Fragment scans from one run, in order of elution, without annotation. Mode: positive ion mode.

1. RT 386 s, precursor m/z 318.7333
161.0434:20 177.0847:22 187.1042:36 189.0383:44 203.0304:31 205.0627:72 215.0375:24 217.0866:93 227.0350:22 231.0354:318 249.0320:115 255.1166:71 257.1088:86 261.0085:21 265.1168:102 267.0536:145 268.0562:26 273.1314:38 275.1425:31 281.0594:28 283.0978:795 284.0710:85 299.0532:201 300.0670:75 301.0791:999 302.1393:81

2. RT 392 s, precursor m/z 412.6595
126.1032:87 127.9844:61 129.0217:85 133.0553:56 145.1320:62 150.0819:85 155.0177:156 161.1528:99 173.0442:216 174.0218:65 181.0008:63 183.0582:75 207.0894:79 209.0096:82 232.1468:92 234.1605:71 238.0389:77 239.1807:68 252.9521:55 266.1566:63 267.0823:452 268.0999:72 309.1946:62 340.0782:105 368.1966:102 369.1702:89 382.3241:127 384.1030:79 385.1746:61 393.2033:247 394.2519:577 395.2379:379 396.2614:999 397.2354:840 398.1811:86 403.2411:127

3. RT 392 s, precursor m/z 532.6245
177.2073:63 203.1824:38 205.1998:37 242.1315:211 243.1371:93 250.0206:38 256.1212:56 261.1439:99 279.1822:121 280.1913:39 284.1873:42 297.1448:69 317.0838:36 353.1839:37 360.1841:84 361.2377:85 378.2444:126 379.2655:229 380.2244:68 396.2190:341 397.2437:238 398.2253:76 414.2849:140 415.2846:755 416.2526:172 426.2752:47 442.3003:109 452.3153:104 460.3091:199 461.2849:71 478.2983:416 479.2902:134 496.2768:751 497.2912:273 514.2698:999 515.2775:302

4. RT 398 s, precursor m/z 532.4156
201.1152:101 242.1520:195 261.1339:105 279.1337:128 301.0771:153 311.2188:85 317.0602:84 319.1061:125 335.1439:80 360.1844:89 361.2003:101 377.1632:121 378.1885:181 379.2491:110 395.1930:125 396.2203:177 397.2236:199 414.2087:143 415.2309:448 416.2872:110 436.2339:89 452.2050:81 453.0802:110 460.2246:199 470.2426:79 476.2595:133 478.3504:447 494.2415:166 495.2708:117 496.3077:506 497.2919:231 512.2225:158 513.1206:210 514.2859:999 515.2374:275 516.0786:131

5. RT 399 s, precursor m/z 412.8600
131.1036:41 133.1517:65 143.0602:46 145.0757:143 157.1238:45 161.0709:39 164.0816:51 180.0354:35 181.0744:51 195.1078:68 209.0824:91 211.0579:65 234.1456:49 251.1354:95 267.1744:101 269.1371:143 286.0775:38 300.0957:64 368.2682:56 370.1713:70 375.2589:39 377.3158:50 377.9770:41 378.3600:70 382.1673:50 384.1751:45 385.2884:37 392.2235:95 393.1511:101 394.3181:236 395.1905:210 396.2607:999 397.2806:131 408.1931:186 409.1757:39 410.2647:429

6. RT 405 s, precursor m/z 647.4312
202.9744:32 462.2295:24 500.3199:69 501.2237:38 506.2643:67 507.2483:25 516.3471:20 528.3948:24 534.1752:33 557.3359:266 558.2546:100 559.2969:49 575.3073:71 576.2672:41 583.2959:42 584.3326:21 585.2745:153 586.2379:26 588.1909:27 601.3346:169 602.2903:90 603.2676:999 604.2522:341 605.1886:60 611.2914:101 612.2520:54 613.1471:29 619.3344:167 620.3596:42 621.3157:41 627.2017:28 628.0920:89 629.2660:934 630.2407:341 631.2312:104 645.3094:26

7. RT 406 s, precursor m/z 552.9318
351.2177:346 352.2105:85 365.1889:84 375.1569:102 377.1166:152 395.2369:171 399.2415:79 403.2803:127 435.2226:635 436.2133:312 437.2663:999 438.2821:233 442.2267:75 455.2356:380 474.3855:71 490.1224:94 493.1675:155 494.3134:294 495.1552:83 505.0993:82 506.1586:83 507.1821:72 508.2493:104 516.2522:268 517.1447:150 518.2085:313 519.2200:93 521.2391:94 522.1927:82 524.2506:107 526.0603:85 533.1698:378 534.2204:942 535.1993:708 536.2275:608 537.1353:126

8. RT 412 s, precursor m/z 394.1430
128.0844:134 131.0968:179 132.9819:202 144.9797:151 147.1131:144 150.0791:304 151.1031:132 152.1206:308 162.1318:172 164.1661:726 165.0881:164 166.1231:814 171.1088:135 172.9974:350 180.9825:149 183.0855:166 189.9280:131 193.0215:134 209.1468:132 239.1424:157 253.2139:273 256.1482:137 267.1360:999 271.1297:135 303.0974:200 350.1174:154 350.3801:254 374.1976:227 375.2023:287 377.1761:489 378.3186:188 379.2440:876 379.3321:138 380.1584:147 381.3029:164 392.2368:330

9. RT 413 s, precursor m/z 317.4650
175.1298:26 185.0418:27 203.0164:73 205.0309:33 218.9448:37 231.0508:215 243.0790:41 244.0664:23 249.0133:170 253.0173:21 255.0722:37 257.0131:29 267.0057:303 268.0301:39 271.1042:51 273.1258:58 281.0966:185 282.1088:48 298.1677:33 299.0828:999 300.0617:154

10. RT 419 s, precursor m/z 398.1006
121.1290:83 126.1260:372 128.1385:106 129.1379:114 131.1327:162 133.0921:151 142.1530:182 143.0207:90 145.1130:192 147.0892:121 155.0072:89 157.0857:597 159.1129:300 169.0357:113 171.0788:296 175.1424:92 181.0439:83 183.1182:154 185.0837:75 197.1166:218 211.1249:161 213.1987:98 224.0772:72 251.1301:75 253.0914:370 254.1733:78 327.2634:775 328.3030:142 368.2471:95 380.2583:224 381.2803:103 382.2972:526 383.2888:451 384.3015:110 394.2253:245 396.2759:999

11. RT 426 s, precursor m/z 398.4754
115.0219:632 130.0797:166 133.0789:595 142.1060:838 147.0936:233 149.1746:351 155.0043:140 157.0656:999 159.0590:792 161.0682:294 166.0462:181 169.0763:531 171.0218:230 173.1784:177 174.9302:231 185.0447:150 186.0837:157 187.0217:291 190.0532:169 197.2301:214 199.0283:466 201.2090:286 209.0532:220 211.1984:819 253.1876:830 255.1468:238 265.2296:377 327.2659:893 328.2564:148 339.3498:438 340.1812:200 368.2654:290 381.3967:152 382.0556:212 383.3340:723 384.2459:625

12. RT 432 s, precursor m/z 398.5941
121.0974:136 126.1147:314 129.1162:166 131.0186:129 133.1041:252 142.0992:177 143.0754:145 145.1019:342 147.1319:217 150.1041:513 151.1152:132 155.0710:170 157.0984:638 158.1291:130 159.0341:319 160.1129:109 161.0924:132 169.0576:159 171.0945:187 173.1376:160 185.1131:120 197.1232:409 211.2223:265 225.1574:140 251.1325:112 253.1841:706 326.2589:127 327.2146:999 328.2891:297 339.2340:121 368.2316:144 380.2940:329 381.2697:136 382.2186:260 383.2451:542 396.3011:746

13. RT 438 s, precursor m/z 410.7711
133.1326:29 136.0982:48 150.1201:788 151.1154:118 152.1664:21 162.1428:24 164.1409:23 173.0542:32 176.1203:24 178.1688:126 190.1401:24 191.1891:24 204.1590:527 205.1483:111 206.1919:24 207.1026:21 267.1441:92 268.0194:27 298.3348:21 322.2082:45 336.1985:35 337.1801:44 338.3121:22 350.2688:38 351.2760:29 364.2383:44 365.2291:39 366.2848:22 378.2448:191 379.2512:72 382.1251:185 392.2549:785 393.2591:999 394.2248:269 395.2124:44

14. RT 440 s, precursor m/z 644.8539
202.9677:181 419.2593:453 420.2667:109 423.2058:79 446.1399:88 465.2868:588 466.3346:189 467.3490:115 478.2820:115 479.2160:250 483.3041:189 496.2947:135 497.3331:99 504.2646:215 515.1298:91 528.2545:125 557.2310:156 583.1527:92 584.2281:429 585.2449:293 599.3373:230 603.2665:89 607.3181:76 608.1374:150 609.2319:201 611.1289:90 617.3383:273 618.4235:132 625.0841:349 625.3274:188 626.1299:245 627.2444:520 628.1102:210 628.3496:110 629.2549:122 643.2684:999

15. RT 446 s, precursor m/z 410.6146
150.1118:739 151.0604:60 164.1086:28 173.1364:29 176.1131:38 178.2056:74 187.0411:47 191.1857:44 204.1523:402 242.0553:44 266.1653:28 267.1261:129 268.1064:46 269.0596:29 285.0918:41 296.1896:41 297.0772:53 339.1700:28 350.1514:37 364.2581:74 366.3518:33 368.2166:45 373.2469:38 374.1758:31 375.0139:30 377.3152:55 378.2232:148 379.0591:71 380.0695:49 380.2542:32 382.1943:277 391.2304:200 392.2790:691 393.2155:999 394.2497:364 395.0945:32

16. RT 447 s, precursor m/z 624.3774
202.9884:134 339.0225:80 357.1442:44 377.2133:53 401.3462:54 419.2031:692 420.2794:259 421.3697:130 437.2281:109 438.2932:60 445.2287:180 446.2773:51 448.3186:182 449.1978:57 463.1963:210 464.2873:77 474.2113:64 489.2441:79 490.2206:55 500.2643:97 507.2821:480 508.2818:130 518.1976:89 519.3460:46 525.2557:51 536.2837:999 537.2998:309 538.3109:85 563.1305:74 578.2416:52 588.2516:61 589.1625:104 605.2144:119 606.1324:209 607.1577:155 608.0864:44

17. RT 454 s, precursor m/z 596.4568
377.2119:48 393.2440:50 419.2391:415 420.2047:69 435.2915:38 436.2717:24 437.2041:203 438.2645:83 447.2109:20 461.2444:24 478.2393:25 479.2397:999 480.2547:247 481.1809:29 494.1787:23 497.2565:374 498.2592:87 499.3309:24 507.2983:171 516.2925:60 517.3018:45 518.2364:54 536.2982:121 537.3988:23 560.3342:100 561.2864:27 564.1296:24 577.2461:34 578.2767:137 579.2098:69

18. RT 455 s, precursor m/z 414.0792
133.0415:39 134.1797:45 147.0690:43 150.1077:999 151.0616:150 157.0239:40 161.9983:40 176.1331:103 179.1017:69 179.9677:34 191.1223:100 204.1292:611 205.1482:198 253.1452:80 272.0415:40 286.0389:36 340.3055:34 352.2549:36 353.2824:45 354.0853:50 369.2417:37 376.2494:53 379.0948:59 379.9764:39 380.2836:62 381.2944:37 382.2994:622 383.1671:77 383.3406:92 394.3105:298 395.2091:258 396.2815:808 396.8844:63 397.3012:383 398.3824:83 412.3876:82

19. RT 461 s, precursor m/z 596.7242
242.0347:42 319.1398:93 343.1644:37 359.1844:64 377.1475:37 401.2958:48 419.2659:784 420.2473:213 421.2283:54 432.5121:35 436.2767:207 437.2460:269 438.2534:35 447.2912:40 461.2651:47 479.2332:999 480.2091:210 481.1830:55 492.2758:72 497.2480:261 500.1835:49 507.1823:105 507.3447:45 508.2601:80 509.3166:48 516.3015:36 518.3716:111 519.3784:42 536.2938:502 537.2966:129 550.3290:46 560.3260:201 561.4359:41 578.2075:182 578.4086:45 579.2760:79

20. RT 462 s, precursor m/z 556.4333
242.1042:125 243.1486:73 279.0676:94 300.1192:84 306.1151:92 307.2575:73 340.1852:123 343.1435:94 361.1815:158 368.1498:99 379.2478:145 396.1835:192 398.2075:259 414.2082:444 415.2747:156 416.3841:76 426.2984:133 442.1982:136 450.2460:185 452.2788:128 455.1122:85 460.3205:448 461.1855:73 468.2510:142 476.1499:78 478.2612:999 479.3123:179 496.3259:668 497.2936:151 512.1814:150 514.7097:82 520.2923:198 521.2264:93 537.1313:195 538.2696:682 539.2603:322

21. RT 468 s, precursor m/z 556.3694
242.1290:264 324.1418:164 325.2170:166 326.1964:155 378.1714:128 379.1756:141 380.2900:153 396.2422:228 397.2411:149 398.2685:260 411.2426:140 414.2358:416 415.1572:128 435.0425:140 437.0500:202 442.1821:136 460.1859:155 461.2197:150 477.9462:141 478.2939:465 495.1595:145 496.3007:755 497.1066:126 509.3581:999 510.3532:620 512.2479:205 513.2012:167 520.3281:230 521.2275:207 527.0846:217 537.1973:747 538.2176:924 539.1886:927 539.5885:214 540.0136:190 540.2545:194

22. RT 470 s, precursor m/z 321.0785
187.1105:26 203.0358:24 205.1146:32 217.0045:50 231.0375:202 232.0107:21 249.0533:83 255.0931:44 257.1204:103 258.0801:23 265.1245:53 267.0281:201 268.0241:23 275.1625:28 283.0855:545 284.0982:115 301.1163:999 302.1089:175 303.0671:122 304.0682:25

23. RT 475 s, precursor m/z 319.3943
187.0587:37 202.9736:43 205.0551:54 217.0754:51 229.0254:26 231.0762:334 232.0619:66 233.0634:26 249.0210:124 255.0538:50 256.0958:20 257.1361:122 265.0670:71 267.0162:132 275.1826:22 283.0776:799 284.0917:164 301.0667:999 302.1229:176

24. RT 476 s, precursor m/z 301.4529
187.0267:42 217.0660:114 218.0887:20 227.0176:28 229.0497:47 241.0726:26 255.0897:34 257.1055:50 265.0427:108 266.0109:34 283.0818:999 284.0745:204

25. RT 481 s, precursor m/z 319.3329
137.0898:22 187.0192:33 189.0712:21 203.0663:28 205.0319:50 215.0576:30 217.0322:70 218.0275:21 231.0491:395 232.0196:60 249.0362:90 250.0925:21 255.1046:53 256.1189:22 257.1390:123 258.1640:20 265.1064:85 267.0128:177 275.1479:34 283.0907:937 284.0943:274 301.0784:999 302.0889:202

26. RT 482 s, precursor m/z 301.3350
187.0729:52 215.0699:47 217.0278:116 231.0152:23 241.0935:36 255.1145:63 257.1081:49 265.0468:145 283.0770:999 284.0809:161

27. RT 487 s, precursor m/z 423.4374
155.0586:69 159.0544:85 165.1628:62 169.1964:64 223.0421:88 234.1160:69 243.1781:100 251.1420:67 289.2251:92 295.0718:291 296.0093:102 299.1040:76 303.2354:64 321.1320:78 332.1588:58 336.1909:89 337.1365:78 351.1150:178 353.1601:65 354.2542:100 355.2617:60 361.2374:65 362.8353:62 363.2190:94 365.2152:75 369.0978:138 371.0969:60 377.0992:93 378.1175:61 379.3227:86 387.1726:266 389.1952:112 404.1979:130 405.1530:999 406.1556:450 407.2433:189

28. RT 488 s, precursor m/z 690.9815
353.9619:32 371.0019:24 371.9872:77 373.0279:188 374.0461:67 560.0848:23 588.0671:23 602.0918:61 603.0673:30 628.1039:45 629.2307:23 636.0986:46 645.2454:26 646.1266:33 647.1094:49 654.1100:272 655.1029:126 656.1196:37 671.1285:48 672.1147:999 673.0934:390 674.0906:135

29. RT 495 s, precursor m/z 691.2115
303.1249:23 354.0325:41 355.0317:55 372.0337:103 373.0229:291 374.0296:97 375.0070:51 412.1189:24 522.0989:23 562.0779:20 602.0749:93 603.0748:31 628.0194:34 631.1280:25 636.1107:36 645.1572:25 646.0971:38 647.2090:37 648.1123:29 649.0962:20 654.1143:245 655.1166:114 656.0852:63 671.1826:73 672.1616:999 673.0745:442 674.1635:121 675.1772:43

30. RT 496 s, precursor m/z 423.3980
165.1770:136 169.1045:82 187.1373:66 223.0724:559 223.9669:71 240.9920:90 244.2069:54 259.1268:116 263.0969:58 277.1667:247 279.2341:61 289.0967:57 293.1884:65 295.1685:169 297.1903:124 321.1776:84 351.2838:73 351.9688:52 353.1287:82 357.2722:73 361.1936:51 369.1122:999 370.1069:187 377.2570:86 387.1157:72 387.2989:56 388.1059:68 394.1826:68 395.2974:98 396.2127:141 403.2944:201 404.1490:134 405.1797:700 406.1813:280 407.2222:142 412.1713:52

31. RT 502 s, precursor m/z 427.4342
239.1882:22 257.1860:24 265.1420:49 267.1187:73 268.1178:38 283.1746:87 284.1367:22 285.1440:999 286.1478:172 301.1565:417 302.1205:313 303.1326:93 339.2654:31 357.1514:27 381.1908:26 391.2357:104 392.2386:47 409.2591:203 410.2179:35

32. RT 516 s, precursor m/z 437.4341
158.8662:25 185.1469:27 187.1383:24 188.9909:69 215.2380:28 243.0707:87 259.0397:24 266.1100:26 283.1519:34 295.1298:27 303.0880:999 304.0850:118 313.1287:36 351.1290:25 359.1582:24 368.2271:48 377.0443:46 389.9912:51 391.3990:39 392.2604:28 393.9905:41 399.1760:46 400.0909:26 401.9357:54 403.1694:30 404.2188:55 407.0858:38 407.2289:26 408.2361:46 417.2546:37 418.1646:41 419.2119:105 420.2375:97 421.2379:99 427.5218:25 435.8603:33

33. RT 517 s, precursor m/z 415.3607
117.0660:37 119.0711:999 120.1250:53 126.9699:55 133.0978:115 151.0028:21 246.8429:34 247.0079:42 247.9943:21 253.0895:31 259.0305:46 269.1626:37 271.1115:33 272.2516:30 277.0498:88 279.0576:31 295.0127:262 295.9198:26 314.0813:39 341.0794:95 355.1701:52 370.2021:34 371.0785:24 377.1732:30 395.2042:50 396.1808:54 397.2008:136 399.2513:20

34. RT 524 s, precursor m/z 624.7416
299.1136:124 306.1078:48 319.1620:109 337.1258:87 349.1407:278 350.1192:86 359.2345:65 377.2360:67 419.2514:628 420.2336:135 436.1784:129 437.2106:113 447.2586:95 448.8345:51 459.1441:47 460.3162:117 465.2738:92 469.1206:155 481.1811:54 491.2046:71 500.3060:94 507.2811:999 508.3092:215 525.3218:230 526.2860:104 536.3510:262 537.3284:101 565.1262:82 579.4589:65 588.3267:112 589.2857:68 605.1828:209 606.2474:238 607.1801:225 608.0061:48 608.2888:72

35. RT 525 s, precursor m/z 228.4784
107.1469:434 121.0198:245 135.1161:483 144.9889:320 152.9279:477 167.1155:384 169.1761:198 169.8030:633 181.0309:551 185.9587:426 191.1787:592 193.1157:763 200.0434:43 209.0841:999 210.0219:789

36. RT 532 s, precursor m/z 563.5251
236.0806:43 271.1058:44 294.0732:93 329.2242:59 334.1085:45 338.1268:39 363.1802:50 375.1925:54 383.2956:74 410.2940:42 418.2939:38 419.2881:40 425.0831:39 426.1829:45 449.2189:53 466.1625:51 468.1002:51 482.2166:50 489.2892:243 490.3134:50 491.1302:290 505.2248:40 516.2354:56 518.2305:47 519.1945:999 520.1851:280 521.1376:54 526.1010:42 528.1948:64 529.1361:46 543.3024:49 544.2191:227 545.2806:213 546.2837:187 547.2186:159 551.8032:76

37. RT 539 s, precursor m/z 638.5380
319.1902:81 320.1631:36 333.3456:28 359.2054:53 375.1710:28 377.2185:41 419.2533:593 420.2522:199 421.2770:34 435.2565:36 436.2947:99 437.2166:111 456.3513:42 461.2731:119 474.2796:28 479.3289:177 480.2868:39 500.2552:90 503.1939:32 507.3415:32 518.2973:74 519.2523:37 521.3080:999 522.2722:282 523.2980:58 536.2761:270 537.3038:69 539.2932:328 540.2455:49 541.2913:28 558.2673:43 602.3002:145 603.2620:29 620.1239:38 620.3175:75 621.2775:41

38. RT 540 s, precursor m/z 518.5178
184.0578:999 185.0225:76 306.3350:25 359.0530:25 384.1467:35 390.1596:21 407.2437:21 441.1468:22 448.1407:29 471.0819:37 473.7419:51 474.1615:58 478.9932:44 481.1231:33 482.1859:54 485.3932:22 486.1923:24 488.1155:37 490.2437:22 495.4335:21 499.1474:61 500.2865:816 501.2128:272 502.1872:62 505.9592:35 508.6155:22 510.2408:30

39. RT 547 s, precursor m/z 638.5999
287.0746:94 305.0888:120 319.1464:152 328.0761:95 329.1848:144 331.1247:121 411.2241:134 419.2474:523 420.2618:101 436.1292:144 437.2617:162 459.1704:198 461.2111:114 479.3046:208 489.1799:101 500.2320:126 507.3158:91 519.2610:95 521.2180:517 522.3170:300 536.3019:282 539.3286:427 550.2689:108 577.1598:107 582.3970:114 592.2779:106 593.2340:113 601.1581:180 602.2744:268 613.0534:109 619.2668:450 619.5518:91 620.3021:509 621.2991:999 622.2372:392 630.4595:109

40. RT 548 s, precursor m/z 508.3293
160.0322:24 177.0130:51 190.1078:42 190.9057:20 245.0809:24 262.9923:39 281.0077:44 295.0799:131 296.0429:30 313.0869:164 331.1005:999 331.6851:29 332.1042:158 387.0901:27 396.2694:74 411.3011:70 412.2186:22 454.1396:31 462.1165:125 463.2465:21 472.1800:68 473.1613:49 474.1164:37 489.1367:56 490.1485:305 491.1642:62 492.1130:30

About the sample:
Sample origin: Fungi
Instrument: amaZon X
Preparation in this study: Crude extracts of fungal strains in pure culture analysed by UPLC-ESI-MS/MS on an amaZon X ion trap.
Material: crude extract of pure fungal culture
Setting: root endosphere isolate
Method: UPLC-ESI-MS/MS, amaZon X
Data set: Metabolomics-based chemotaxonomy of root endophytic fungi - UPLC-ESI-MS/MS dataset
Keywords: Endophytes, Fungi
Accession: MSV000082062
